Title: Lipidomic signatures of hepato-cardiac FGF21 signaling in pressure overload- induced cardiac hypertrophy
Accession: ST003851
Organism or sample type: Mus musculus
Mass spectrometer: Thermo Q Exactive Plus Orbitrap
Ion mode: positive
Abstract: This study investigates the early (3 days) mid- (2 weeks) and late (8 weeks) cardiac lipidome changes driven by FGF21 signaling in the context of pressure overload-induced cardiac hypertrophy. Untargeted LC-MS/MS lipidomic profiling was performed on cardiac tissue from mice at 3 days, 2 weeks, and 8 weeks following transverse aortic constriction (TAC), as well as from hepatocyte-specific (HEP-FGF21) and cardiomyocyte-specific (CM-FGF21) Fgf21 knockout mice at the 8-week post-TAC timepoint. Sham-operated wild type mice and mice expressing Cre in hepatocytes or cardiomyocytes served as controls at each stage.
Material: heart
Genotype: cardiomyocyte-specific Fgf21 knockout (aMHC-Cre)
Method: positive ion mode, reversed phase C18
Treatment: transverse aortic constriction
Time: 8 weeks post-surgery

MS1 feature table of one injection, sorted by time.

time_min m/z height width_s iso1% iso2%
9.37 340.3939 4.6e5 39 - -
9.37 307.2129 4.5e5 34 - -
9.40 237.1236 5.8e5 204 - -
9.40 256.1909 5.0e5 64 - -
9.43 228.1786 6.1e5 66 - -
9.43 285.3345 5.5e5 118 - -
9.49 921.6708 6.5e5 11 - -
9.49 178.0865 4.5e5 19 - -
9.52 245.1942 5.3e5 30 - -
9.52 281.2223 4.9e5 17 - -
9.55 162.1125 5.0e5 11 - -
9.55 321.2538 4.3e5 13 - -
9.58 282.2177 4.9e5 24 - -
9.58 268.2383 4.6e5 8 - -
9.58 319.2607 4.3e5 21 - -
9.65 265.2102 4.8e5 11 - -
9.65 265.1660 4.4e5 15 - -
9.68 850.6338 1.1e6 17 52 -
9.68 676.5288 8.1e5 9 - -
9.71 295.2605 4.5e5 9 - -
9.74 300.2071 5.6e5 59 - -
9.74 159.1130 5.1e5 41 - -
9.74 178.1077 4.9e5 25 - -
9.77 863.6372 6.7e5 19 - -
9.77 180.1134 5.7e5 139 - -
9.77 331.2494 5.0e5 30 - -
9.77 218.1544 4.8e5 11 - -
9.77 307.2493 4.7e5 26 - -
9.77 396.3324 4.6e5 32 - -
9.80 190.1593 7.3e5 116 - -
9.80 162.1126 6.3e5 26 - -
9.80 163.0868 4.7e5 47 - -
9.84 183.1214 4.9e5 15 - -
9.84 304.2385 4.8e5 21 - -
9.87 770.6071 1.1e6 26 57 -
9.87 238.2026 9.7e5 149 - -
9.87 236.2122 5.0e5 21 - -
9.87 307.2130 4.4e5 8 - -
9.90 816.5529 1.1e6 11 - -
9.90 796.6230 1.1e6 19 57 -
